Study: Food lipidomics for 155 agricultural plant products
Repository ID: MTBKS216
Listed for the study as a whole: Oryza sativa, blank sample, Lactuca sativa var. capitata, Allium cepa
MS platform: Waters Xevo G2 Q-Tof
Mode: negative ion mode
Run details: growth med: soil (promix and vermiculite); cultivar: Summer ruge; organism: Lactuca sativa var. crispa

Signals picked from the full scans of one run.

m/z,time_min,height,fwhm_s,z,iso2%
174.955,2.39,2.8e2,2,-,-
1013.561,2.39,2.2e2,1,-,-
610.371,2.39,1.6e2,2,-,-
718.459,2.39,3.8e2,2,-,-
320.715,2.39,1.9e2,3,-,-
195.811,2.40,6.5e2,3,-,-
199.809,2.40,3.3e2,2,-,-
870.515,2.41,4.0e2,5,-,-
180.923,2.41,3.7e2,3,-,-
660.418,2.41,3.3e2,2,-,-
322.718,2.41,1.9e2,2,-,-
124.054,2.41,1.8e2,3,-,-
696.481,2.41,1.7e2,2,-,-
107.027,2.41,1.6e2,4,-,-
724.480,2.41,4.2e2,2,-,-
187.862,2.41,3.3e2,2,-,-
221.842,2.41,2.5e2,5,-,-
766.450,2.41,1.8e2,2,-,-
880.423,2.41,1.6e2,3,-,-
608.398,2.42,5.4e2,3,-,-
853.471,2.42,4.4e2,3,-,-
719.463,2.42,2.2e2,1,-,-
695.463,2.42,4.9e2,2,-,-
799.476,2.42,4.3e2,3,-,-
189.857,2.43,2.3e2,4,-,-
718.448,2.43,5.3e2,2,-,-
851.448,2.43,2.8e2,2,-,-
854.480,2.43,1.6e2,3,-,-
693.447,2.44,4.7e2,3,-,-
160.842,2.44,3.1e2,2,-,-
322.712,2.44,3.1e2,2,-,-
724.475,2.44,3.7e2,4,-,-
669.451,2.44,2.2e2,5,-,-
717.438,2.45,6.9e2,4,-,-
199.804,2.45,2.3e2,3,-,-
148.052,2.45,1.6e2,2,-,-
206.971,2.46,3.3e2,1,-,-
180.925,2.46,2.3e2,1,-,-
756.373,2.46,1.8e2,2,-,-
635.387,2.46,5.8e2,4,-,-
162.834,2.46,2.9e2,2,-,-
623.391,2.46,2.2e2,2,-,-
718.444,2.46,5.2e2,2,-,-
734.400,2.46,3.0e2,2,-,-
313.236,2.46,2.3e2,2,-,-
717.427,2.47,5.3e2,2,-,-
162.841,2.47,2.6e2,1,-,-
659.408,2.47,1.6e2,2,-,-
696.464,2.47,4.2e2,2,1,-
691.431,2.48,2.0e2,1,-,-
712.423,2.48,1.9e2,4,-,-
144.882,2.48,3.4e2,6,-,-
695.465,2.49,4.9e2,2,-,-
893.501,2.49,2.3e2,2,-,-
124.051,2.49,1.8e2,2,-,-
694.450,2.49,2.8e2,2,-,-
221.841,2.49,2.4e2,2,-,-
693.455,2.50,3.4e2,3,-,-
836.348,2.50,2.0e2,2,-,-
749.453,2.50,2.0e2,1,-,-
768.441,2.50,3.7e2,3,-,-
127.052,2.50,1.8e2,3,-,-
788.521,2.51,3.5e2,2,-,-
219.841,2.51,3.5e2,2,-,-
653.425,2.51,5.2e2,6,-,-
142.884,2.51,2.4e2,1,-,-
692.462,2.51,1.8e2,3,-,-
805.510,2.52,2.1e2,4,-,-
653.411,2.52,6.7e2,2,1,-
645.421,2.52,6.6e2,3,1,16
760.260,2.52,3.7e2,2,-,-
669.457,2.52,3.4e2,2,-,-
106.040,2.52,2.0e2,3,-,-
769.450,2.52,1.8e2,2,-,-
195.812,2.53,6.2e2,4,-,-
665.432,2.53,5.2e2,2,-,-
187.864,2.53,4.2e2,3,-,-
693.460,2.53,5.0e2,1,-,-
851.506,2.53,6.3e2,2,-,-
103.042,2.53,1.7e2,2,-,-
162.840,2.54,3.9e2,4,-,-
853.533,2.54,2.3e2,2,-,-
843.484,2.54,2.1e2,2,-,-
144.878,2.54,2.0e2,4,-,-
841.479,2.54,5.1e2,5,-,-
671.466,2.55,5.2e2,4,-,-
762.262,2.55,2.8e2,2,-,-
757.453,2.55,1.6e2,2,-,-
132.867,2.55,2.3e2,1,-,-
636.411,2.56,6.3e2,3,-,-
199.805,2.56,4.7e2,3,-,-
645.431,2.56,3.8e2,2,-,-
756.450,2.56,4.3e2,3,-,-
164.839,2.56,3.7e2,2,-,-
842.496,2.56,1.9e2,5,-,-
884.527,2.57,2.6e2,3,-,-
160.842,2.58,4.9e2,8,-,-
672.470,2.58,3.6e2,6,-,-
873.533,2.58,6.8e2,3,-,-
885.526,2.58,2.9e2,2,-,-
